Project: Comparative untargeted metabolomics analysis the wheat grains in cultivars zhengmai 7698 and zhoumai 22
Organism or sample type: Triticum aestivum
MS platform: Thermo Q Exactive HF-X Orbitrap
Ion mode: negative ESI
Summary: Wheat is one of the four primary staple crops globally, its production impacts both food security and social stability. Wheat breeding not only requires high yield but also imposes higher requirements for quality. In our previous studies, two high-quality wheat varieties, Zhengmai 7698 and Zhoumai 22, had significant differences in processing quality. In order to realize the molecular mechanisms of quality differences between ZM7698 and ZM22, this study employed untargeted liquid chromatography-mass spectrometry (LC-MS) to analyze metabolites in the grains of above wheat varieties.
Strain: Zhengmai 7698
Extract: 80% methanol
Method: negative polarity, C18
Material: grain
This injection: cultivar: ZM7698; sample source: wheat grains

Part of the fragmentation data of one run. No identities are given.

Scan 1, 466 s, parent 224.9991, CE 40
  59.0130/5
  74.9902/8
  89.0233/32
  92.9952/4
  111.0057/4
  128.9954/5
  150.9893/7
  156.9909/5
  157.0128/12
  176.9972/6
  179.0569/7
  204.9894/24
  208.9553/4
  208.9760/100

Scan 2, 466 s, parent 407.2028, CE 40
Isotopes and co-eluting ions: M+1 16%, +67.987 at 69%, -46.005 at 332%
  112.9847/68
  136.9597/11
  150.1094/12
  271.2284/100
  300.9789/50
  326.9933/12
  339.2193/67
  339.2628/18
  354.0584/14
  366.9908/18

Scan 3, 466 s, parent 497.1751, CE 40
  89.0239/63
  112.9848/100
  157.0125/62
  180.9739/21
  204.1325/16
  292.2221/17
  293.2136/35
  300.9831/54
  315.1976/27
  361.2016/37

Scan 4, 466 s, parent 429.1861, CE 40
  84.0917/15
  89.0231/74
  112.9849/100
  157.0108/71
  293.2153/51
  301.0028/68
  315.1994/28
  352.7864/17
  361.2041/53
  388.9984/18
  393.9300/15
  408.9946/21

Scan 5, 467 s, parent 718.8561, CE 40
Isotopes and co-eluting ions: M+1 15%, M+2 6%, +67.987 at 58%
  174.9572/8
  215.0055/100
  240.7555/9
  300.9969/29
  471.0879/8
  530.0210/9

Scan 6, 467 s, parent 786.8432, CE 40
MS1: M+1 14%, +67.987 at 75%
  129.9296/17
  301.0063/100
  694.7876/18
  704.9885/18
  710.1786/33
  710.2991/28

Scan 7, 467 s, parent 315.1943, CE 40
  110.9746/100
  121.0659/13
  150.9548/18
  178.9473/34
  178.9648/27
  214.0110/25
  214.0371/85
  217.1238/18
  247.2098/14
  266.9892/12
  294.9836/15
  297.2479/13
  300.9742/20
  301.0154/11

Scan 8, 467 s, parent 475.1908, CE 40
  77.0378/18
  112.9856/56
  213.9721/28
  214.0116/100
  214.0527/52
  214.0844/17
  271.2291/82
  300.9703/18
  301.0051/18
  339.2187/69
  357.3216/31
  410.0790/17
  413.3493/26
  435.0115/22

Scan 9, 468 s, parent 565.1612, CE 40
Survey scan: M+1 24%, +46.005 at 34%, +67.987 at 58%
  89.0235/24
  112.9845/100
  157.0123/21
  255.1695/9
  292.9900/15
  293.2158/21
  300.9786/28
  301.0186/19
  315.1983/21
  361.2043/15
  414.7156/11

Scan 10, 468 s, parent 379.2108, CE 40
  118.9650/5
  146.9602/49
  160.9758/2
  174.9553/100
  242.9433/23
  300.9704/1
  301.0133/1

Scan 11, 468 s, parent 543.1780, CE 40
  50.9179/13
  100.9622/13
  112.9844/86
  132.1436/14
  271.2297/26
  293.0795/13
  300.9764/100
  301.0181/30
  339.2192/33

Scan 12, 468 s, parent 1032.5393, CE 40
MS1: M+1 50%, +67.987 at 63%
  85.0290/30
  246.0218/32
  300.9530/76
  301.0104/100
  312.6792/39
  711.0962/38
  919.0474/46

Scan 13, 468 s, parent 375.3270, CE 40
  81.0343/2
  102.9557/25
  112.9846/6
  170.9461/3
  238.9313/5
  300.9944/5
  307.1947/1
  314.9935/3
  333.3178/6
  335.0063/1
  354.9964/1
  359.0163/2
  360.9988/1
  375.3271/100

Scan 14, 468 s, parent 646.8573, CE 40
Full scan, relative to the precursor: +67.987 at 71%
  102.0462/19
  242.8768/17
  300.9986/100
  421.7392/25

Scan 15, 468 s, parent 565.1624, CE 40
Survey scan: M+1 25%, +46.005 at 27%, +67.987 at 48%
  89.0236/20
  112.9847/100
  157.0124/22
  164.0892/7
  180.9743/13
  300.9864/79
  315.1989/15
  342.7653/9
  361.2016/15
  474.8179/8
  496.2847/9

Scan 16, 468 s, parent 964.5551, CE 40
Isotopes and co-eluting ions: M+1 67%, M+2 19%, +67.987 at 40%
  203.1273/24
  300.9813/100
  385.1305/28
  530.5989/35

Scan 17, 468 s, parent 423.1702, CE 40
  54.0594/5
  181.1209/6
  218.9845/20
  300.9993/14
  349.1736/11
  377.1646/100
  402.9912/9
  423.1740/11

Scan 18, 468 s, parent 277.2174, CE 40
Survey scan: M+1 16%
  59.0130/6
  160.8473/5
  188.9992/7
  190.9919/6
  192.9899/11
  212.9997/7
  216.9918/9
  228.9915/14
  236.9980/11
  256.9861/13
  257.0094/7
  277.2206/100

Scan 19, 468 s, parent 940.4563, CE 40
  112.9848/21
  167.8913/18
  199.8506/18
  216.0111/100
  216.0373/92
  300.9766/40
  301.0106/22

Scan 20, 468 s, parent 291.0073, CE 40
  86.9859/15
  112.9858/64
  154.9754/24
  154.9964/15
  174.9572/15
  187.0006/24
  202.9936/19
  204.9925/14
  207.0070/17
  215.8439/100
  215.8689/24
  230.9891/14
  250.9975/32
  271.0045/24

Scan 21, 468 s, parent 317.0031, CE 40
  112.9845/100
  180.9724/12
  248.9599/3

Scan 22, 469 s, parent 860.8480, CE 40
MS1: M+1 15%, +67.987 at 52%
  98.8961/17
  238.9937/19
  274.7366/22
  300.9734/100
  301.0159/60
  539.2484/19
  701.2049/22
  710.4337/54
  793.9044/22

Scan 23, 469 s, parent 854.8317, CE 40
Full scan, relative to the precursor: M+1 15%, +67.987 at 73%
  300.9733/100
  301.0161/57
  322.9443/19
  323.1846/21
  341.2057/22
  562.4119/22
  591.6522/21
  710.5101/36

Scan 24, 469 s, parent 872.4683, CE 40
  217.0706/28
  300.9777/100
  438.5195/27
  750.6178/29

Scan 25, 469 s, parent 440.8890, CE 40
  57.9304/7
  146.9604/67
  169.7940/8
  169.8122/8
  172.8709/9
  174.9557/100
  215.1228/26
  215.1485/74
  300.9836/26
  301.0170/8
  304.9134/99
  400.9950/8
  401.1293/10
  420.9958/9

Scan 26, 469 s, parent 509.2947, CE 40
  66.9666/6
  96.9598/16
  146.9601/62
  174.9550/100
  236.9514/10
  300.9735/23
  301.0158/14
  304.9138/98
  372.1414/7
  509.2933/90

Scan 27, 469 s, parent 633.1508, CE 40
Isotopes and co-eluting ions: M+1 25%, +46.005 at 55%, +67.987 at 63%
  51.0120/11
  112.9861/14
  193.0038/13
  282.2141/13
  300.9853/100
  532.6101/13
  620.1249/17

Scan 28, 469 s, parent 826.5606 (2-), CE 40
  137.7840/23
  146.2701/27
  190.8035/26
  221.6958/62
  221.7171/35
  279.2321/100
  300.9517/39
  301.0046/84
  316.0976/24
  569.4399/25
  616.5318/26
  689.0795/28
  766.5397/77
  1109.6853/26

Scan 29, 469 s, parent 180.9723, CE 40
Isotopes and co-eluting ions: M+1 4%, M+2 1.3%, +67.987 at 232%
  59.0126/3
  68.9946/2
  71.0128/3
  84.9901/1
  89.0235/3
  101.0231/3
  112.9845/100
  149.0088/2
  151.0043/1
  161.0029/1
  166.0278/2

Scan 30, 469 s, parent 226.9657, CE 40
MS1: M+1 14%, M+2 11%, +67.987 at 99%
  70.9982/4
  86.9927/10
  102.9876/10
  114.9877/16
  130.9827/87
  140.9961/5
  142.9930/7
  158.9778/100
  162.9999/6
  178.9940/7
  181.0721/4
  206.9891/7
  207.0086/4
  210.9757/6

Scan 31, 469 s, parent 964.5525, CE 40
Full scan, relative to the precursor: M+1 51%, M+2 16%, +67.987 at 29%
  107.8847/19
  139.8338/20
  152.0926/19
  296.6911/22
  300.9667/45
  301.0081/100
  710.0535/44
  752.9153/23
  859.9747/21

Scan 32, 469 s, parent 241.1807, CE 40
  71.0493/7
  104.9528/76
  110.9746/100
  136.0454/5
  152.9966/7
  154.9913/27
  173.0038/6
  192.9911/6
  197.1933/19
  200.9997/11
  220.9863/20
  221.0065/15
  225.0277/9
  241.1808/79

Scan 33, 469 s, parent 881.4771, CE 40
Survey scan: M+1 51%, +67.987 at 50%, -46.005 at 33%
  98.1182/10
  131.0552/10
  177.0788/12
  200.1626/12
  300.9825/100
  544.4017/15
  677.7626/13
  710.1345/35

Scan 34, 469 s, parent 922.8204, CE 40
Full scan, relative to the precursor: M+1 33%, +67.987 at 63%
  119.0741/35
  211.1985/33
  300.9726/100
  301.0262/59
  580.1664/34
  710.0948/39

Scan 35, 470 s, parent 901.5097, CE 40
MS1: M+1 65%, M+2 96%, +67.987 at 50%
  63.8822/7
  81.5161/7
  102.7441/7
  113.5153/7
  125.9442/10
  214.3641/100
  214.3902/26
  300.9726/18
  304.3936/8

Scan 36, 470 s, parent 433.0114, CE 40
  59.0603/20
  87.0639/22
  147.0255/18
  152.9965/42
  160.9764/38
  228.9668/23
  261.8994/19
  300.9795/100
  352.9938/19
  364.9895/25
  392.9922/22

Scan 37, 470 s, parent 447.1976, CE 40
  112.9849/1
  118.9651/4
  130.9668/1
  146.9603/43
  160.9785/1
  174.9192/1
  174.9555/100
  225.0100/3
  242.9173/1
  242.9435/43
  300.9718/2
  301.0123/2
  310.9305/7

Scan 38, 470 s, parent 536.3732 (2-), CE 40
  78.9580/11
  84.4245/5
  93.1267/6
  112.9855/19
  117.3863/5
  125.9944/6
  196.0381/8
  213.8034/100
  300.9911/29
  339.3271/90
  359.8124/6
  406.7659/5
  520.1501/6
  536.3734/69

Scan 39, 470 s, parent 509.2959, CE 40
  66.9101/7
  96.9600/16
  146.9603/54
  174.9554/98
  236.9495/10
  300.9717/32
  301.0150/21
  304.9136/100
  509.2940/87

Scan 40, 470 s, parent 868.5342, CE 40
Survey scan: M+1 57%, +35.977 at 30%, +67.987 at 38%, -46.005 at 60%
  66.0324/30
  134.0324/41
  300.9740/100
  516.8134/38

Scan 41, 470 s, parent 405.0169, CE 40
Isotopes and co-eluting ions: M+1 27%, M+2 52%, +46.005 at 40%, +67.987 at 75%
  125.0224/7
  132.9796/12
  143.9368/8
  159.1314/9
  172.9725/8
  215.1533/100
  224.9635/9
  269.2158/10
  300.9930/27
  364.9886/11

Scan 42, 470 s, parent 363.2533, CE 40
  114.9890/6
  130.9827/18
  157.0867/3
  158.9777/34
  183.1385/8
  195.1386/10
  226.9660/16
  277.2177/16
  279.1964/14
  295.1713/4
  295.2279/100
  300.9621/2
  301.0042/7
  317.2094/18

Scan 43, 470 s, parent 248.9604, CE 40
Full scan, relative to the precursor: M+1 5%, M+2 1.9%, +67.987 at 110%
  112.9845/100
  180.9725/4
  213.7612/2

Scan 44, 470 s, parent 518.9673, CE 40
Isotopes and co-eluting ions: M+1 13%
  110.9758/47
  118.9929/35
  150.9552/16
  168.9884/69
  178.9491/16
  178.9645/29
  215.8326/28
  215.8575/100
  218.9863/65
  268.9830/85
  301.0007/26
  318.9809/67
  410.1816/13
  518.9650/74

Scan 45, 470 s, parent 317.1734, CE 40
  112.9605/1
  112.9845/100
  180.9725/11
  231.1757/1
  248.9608/3
  299.1635/2
  317.1772/3

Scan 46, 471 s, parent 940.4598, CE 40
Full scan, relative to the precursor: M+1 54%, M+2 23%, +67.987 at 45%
  301.0020/100
  535.9808/20
  587.4681/18
  710.5947/24
  710.7196/19
  909.6490/19

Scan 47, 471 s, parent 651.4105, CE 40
  85.1104/51
  146.9619/74
  174.9566/100
  242.9441/49
  301.0022/68

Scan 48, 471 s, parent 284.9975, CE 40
  78.9584/22
  120.9611/49
  148.9563/100
  161.0049/8
  178.9935/25
  183.8011/9
  198.7619/9
  216.9451/20
  216.9914/27
  223.2080/10
  244.9871/41
  264.9940/51
  285.0001/61

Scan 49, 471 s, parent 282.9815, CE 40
  120.9750/29
  145.0483/30
  214.9941/32
  216.1973/28
  216.9921/100
  235.0023/50
  239.2050/85
  242.9883/68
  246.2479/29
  254.9890/31
  262.9952/55
  268.0421/34

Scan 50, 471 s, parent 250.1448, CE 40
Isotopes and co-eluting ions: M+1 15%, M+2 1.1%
  112.9846/3
  113.9879/4
  214.0402/1
  214.0662/2
  234.1136/1
  235.1243/1
  250.1448/100

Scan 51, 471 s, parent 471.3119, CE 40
  101.9248/9
  109.0656/19
  171.7979/9
  242.1150/10
  300.9841/23
  427.3270/36
  471.3134/100

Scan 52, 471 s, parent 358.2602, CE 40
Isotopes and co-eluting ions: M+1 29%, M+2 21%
  71.9727/8
  112.9854/12
  128.1508/10
  213.7554/100
  213.7819/51
  219.1530/8
  300.9807/41

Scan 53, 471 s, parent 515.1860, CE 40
  112.9856/4
  118.9661/3
  146.9603/42
  160.9786/2
  174.9310/3
  174.9555/100
  186.9638/1
  242.9174/1
  242.9435/46
  300.9841/5
  310.9306/16
  315.1993/1
  378.9235/2
  379.1826/2

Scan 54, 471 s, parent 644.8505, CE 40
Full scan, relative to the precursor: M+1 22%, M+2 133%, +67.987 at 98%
  61.9680/16
  111.9036/16
  159.1411/18
  216.7904/20
  300.9981/100
  435.4412/18
  538.4405/17

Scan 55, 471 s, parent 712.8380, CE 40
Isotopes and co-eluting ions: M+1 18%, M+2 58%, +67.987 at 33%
  166.2135/10
  214.2157/69
  214.2417/100
  300.9793/41
  345.3807/11

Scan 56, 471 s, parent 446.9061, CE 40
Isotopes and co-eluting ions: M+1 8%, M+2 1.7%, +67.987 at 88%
  112.9849/4
  118.9666/3
  146.9603/43
  160.9777/2
  174.9304/3
  174.9554/100
  215.9522/9
  225.0100/2
  242.9168/1
  242.9435/45
  300.9823/3
  310.9297/6
  315.1955/2
  379.1799/2

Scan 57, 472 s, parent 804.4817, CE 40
  78.9584/16
  145.8136/7
  152.9958/13
  159.1458/9
  223.0424/7
  234.8255/8
  255.2325/39
  279.2356/16
  281.2484/100
  300.9921/72
  482.0911/7
  558.0502/9
  714.9468/7
  744.5667/11

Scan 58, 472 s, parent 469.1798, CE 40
  96.9591/44
  112.9844/100
  248.9631/12
  265.1479/97
  300.9745/21
  301.0130/14
  315.1962/14
  331.1940/12
  333.1379/26
  333.2071/25
  355.1828/24
  401.1951/18
  428.9932/12
  449.0080/11

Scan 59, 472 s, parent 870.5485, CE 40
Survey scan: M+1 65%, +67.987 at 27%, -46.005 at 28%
  73.9945/12
  300.9772/100
  301.0190/26
  340.0998/15
  566.6884/13
  613.0803/14
  710.5513/35
  809.1071/15

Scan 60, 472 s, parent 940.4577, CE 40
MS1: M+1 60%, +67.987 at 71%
  89.9253/21
  95.0139/23
  158.8925/25
  300.9821/100
  301.0344/20
  460.8259/24
  610.8057/23
  710.6191/39
  807.3000/23

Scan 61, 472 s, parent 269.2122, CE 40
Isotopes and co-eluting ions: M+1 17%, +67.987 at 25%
  111.0814/1
  116.9960/1
  127.1131/2
  132.9797/2
  155.1451/1
  164.9972/1
  188.9986/1
  200.9995/1
  214.0189/9
  225.2224/4
  228.9887/3
  240.9910/1
  248.9984/3
  269.2124/100

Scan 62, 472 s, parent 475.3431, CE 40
  85.9004/22
  112.9859/99
  271.2314/100
  300.9904/66
  339.2190/66
  354.9897/27
  444.3134/27

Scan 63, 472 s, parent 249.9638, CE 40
  112.9845/100
  113.9879/100
  234.1142/31

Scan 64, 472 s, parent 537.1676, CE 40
  96.9601/27
  112.9845/80
  115.1515/8
  180.9728/8
  207.1028/7
  215.8763/67
  248.9638/10
  265.1483/100
  300.9994/18
  315.1974/14
  333.1342/35
  382.8008/9
  401.1980/24
  469.1885/9

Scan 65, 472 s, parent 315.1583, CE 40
  93.0341/8
  110.9746/55
  121.0661/13
  150.9550/11
  178.9474/19
  178.9636/18
  217.1219/7
  247.1739/47
  247.2101/24
  266.9902/11
  272.1417/9
  294.9824/7
  300.9883/29
  315.1602/100

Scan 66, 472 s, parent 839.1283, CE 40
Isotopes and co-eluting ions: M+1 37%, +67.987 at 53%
  133.1302/51
  300.9769/100
  301.0139/77
  634.7518/46
  759.6216/55

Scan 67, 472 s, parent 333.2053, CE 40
  96.9590/48
  112.9845/2
  216.0692/4
  265.1027/3
  265.1182/4
  265.1480/100
  300.9948/1
  315.1997/1
  333.2088/1

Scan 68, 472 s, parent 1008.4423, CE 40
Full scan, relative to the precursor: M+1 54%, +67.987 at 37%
  90.0172/19
  142.0188/20
  203.1249/18
  204.9491/19
  213.0931/17
  288.9843/18
  300.9875/100
  301.0432/30
  319.9788/17
  340.8766/21
  367.0126/22
  552.6730/18
  873.1672/22
  990.1687/21

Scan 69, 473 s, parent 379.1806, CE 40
  118.9652/6
  146.9603/48
  160.9763/3
  174.9555/100
  214.9476/2
  216.2569/2
  223.1330/2
  242.9435/23
  293.2130/5
  315.1948/8
  333.2031/2
  340.0837/3
  349.1691/2
  379.1793/28

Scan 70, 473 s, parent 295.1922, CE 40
  59.0132/4
  113.0959/7
  158.9776/6
  171.1019/32
  179.1460/4
  183.1020/6
  195.1385/56
  216.2452/5
  277.1843/10
  277.2170/100
  295.1929/31

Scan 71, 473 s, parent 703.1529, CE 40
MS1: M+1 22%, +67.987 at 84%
  112.9855/38
  117.9670/23
  119.8411/23
  300.9957/100
  309.8196/31

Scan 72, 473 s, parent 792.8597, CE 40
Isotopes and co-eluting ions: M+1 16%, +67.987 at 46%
  139.1004/13
  300.9840/100
  456.1764/14
  702.0180/13
  709.4019/24

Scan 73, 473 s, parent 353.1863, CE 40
  96.9598/14
  120.9621/12
  148.9569/36
  216.1685/33
  216.9437/18
  264.9920/6
  266.9891/8
  277.2199/6
  285.2104/8
  292.9890/6
  295.2275/20
  300.9855/11
  332.9953/5
  353.1891/100

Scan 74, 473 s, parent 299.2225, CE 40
  94.9246/8
  150.9890/11
  185.0094/15
  190.9935/6
  202.9944/5
  231.1780/14
  237.2251/11
  238.9960/10
  259.0007/5
  266.9637/6
  278.9904/15
  281.2128/58
  282.9948/32
  299.2238/100

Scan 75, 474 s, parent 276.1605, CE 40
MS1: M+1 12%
  229.1606/2
  233.1542/13
  246.1645/2
  276.1607/100

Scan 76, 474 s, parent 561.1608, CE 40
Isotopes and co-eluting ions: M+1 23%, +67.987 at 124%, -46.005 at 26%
  57.0182/14
  57.8919/11
  112.9851/15
  146.9613/24
  174.9415/19
  174.9554/69
  240.8342/15
  288.9398/22
  300.9955/43
  308.1276/14
  313.1681/13
  379.1812/100
  447.1723/30

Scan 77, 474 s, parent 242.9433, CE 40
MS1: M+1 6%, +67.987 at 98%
  118.9652/15
  146.9603/71
  160.9763/4
  174.9555/100
  197.1906/2
  202.9928/1

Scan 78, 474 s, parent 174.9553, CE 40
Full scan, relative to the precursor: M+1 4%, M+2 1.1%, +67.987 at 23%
  102.9701/1
  118.9652/32
  132.9811/1
  146.9603/100
  146.9877/1
  160.9762/4
  174.9555/17

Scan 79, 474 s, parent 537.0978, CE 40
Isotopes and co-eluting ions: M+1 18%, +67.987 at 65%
  96.9590/35
  112.9845/14
  171.0601/1
  248.9633/2
  265.1480/100
  300.9918/8
  333.1358/46
  339.3305/3
  350.8236/1
  469.1835/2

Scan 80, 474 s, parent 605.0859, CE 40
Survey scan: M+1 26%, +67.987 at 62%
  96.9594/18
  96.9904/15
  197.1385/16
  265.1529/72
  270.0061/21
  300.9752/100
  301.0169/39
  333.1416/36

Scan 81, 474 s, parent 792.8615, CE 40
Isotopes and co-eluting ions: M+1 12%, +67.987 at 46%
  71.9426/20
  126.0234/18
  154.1057/16
  158.0815/19
  301.0049/100
  662.9326/20
  711.4188/42

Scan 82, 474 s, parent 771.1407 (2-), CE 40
  152.9949/15
  279.2332/100
  279.2685/4
  280.2008/5
  280.2364/84
  280.2632/3
  281.2460/22
  281.2824/5
  282.2516/18
  283.2559/7
  300.9828/13
  608.5593/3
  932.1799/2
  969.8113/3

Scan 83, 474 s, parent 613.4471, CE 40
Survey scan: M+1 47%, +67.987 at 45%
  61.0165/19
  110.0819/19
  277.2230/33
  295.2268/100
  300.9900/75
  317.2129/43
  343.8595/20
  363.9394/22

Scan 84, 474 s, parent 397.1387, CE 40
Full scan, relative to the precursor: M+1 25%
  90.9326/5
  96.9598/11
  98.9554/10
  167.0866/28
  192.9311/5
  214.7508/11
  265.1504/6
  267.1492/13
  290.9889/4
  300.9932/9
  316.9946/4
  356.9807/4
  377.0045/7
  397.1412/100

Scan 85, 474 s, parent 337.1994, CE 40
  85.0652/11
  96.9595/13
  132.9787/17
  216.8921/19
  216.9134/30
  216.9347/18
  268.9575/12
  268.9869/10
  269.1499/11
  269.2120/100
  291.2006/11
  296.9979/16
  300.9821/21
  316.9912/22

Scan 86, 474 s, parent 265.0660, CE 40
  96.9589/100
  215.7563/1

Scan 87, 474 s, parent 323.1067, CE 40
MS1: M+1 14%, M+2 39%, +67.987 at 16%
  96.9590/57
  178.9928/3
  183.0299/2
  199.0007/2
  216.9910/4
  242.9890/2
  254.9890/2
  262.9961/5
  265.1481/100
  283.0048/3
  300.9745/7
  301.0175/3
  302.9892/4
  323.1067/18

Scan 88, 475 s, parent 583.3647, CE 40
  96.9590/30
  112.9852/2
  118.9659/3
  146.9603/42
  158.9785/2
  174.9307/2
  174.9554/100
  242.9435/47
  265.1479/65
  301.0053/5
  310.9312/21
  378.9234/6
  379.1856/3
  583.3735/5

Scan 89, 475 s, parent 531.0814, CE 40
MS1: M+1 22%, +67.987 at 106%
  96.9590/48
  146.9621/26
  149.0240/10
  174.9550/50
  190.9300/10
  231.8333/9
  242.9441/12
  265.1483/100
  292.8348/10
  300.9662/18
  301.0072/52
  395.1058/98
  462.2053/11
  463.0965/12

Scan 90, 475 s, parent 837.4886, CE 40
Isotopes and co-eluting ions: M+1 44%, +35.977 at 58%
  300.9931/100
  301.0223/10
  427.6670/13
  484.5419/12
  710.4336/23

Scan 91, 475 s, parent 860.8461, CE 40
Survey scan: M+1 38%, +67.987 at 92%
  62.4189/11
  63.3200/9
  92.3994/7
  96.2163/8
  126.7389/7
  214.4403/100
  247.3865/8
  300.9772/18
  391.6108/10
  764.9301/8
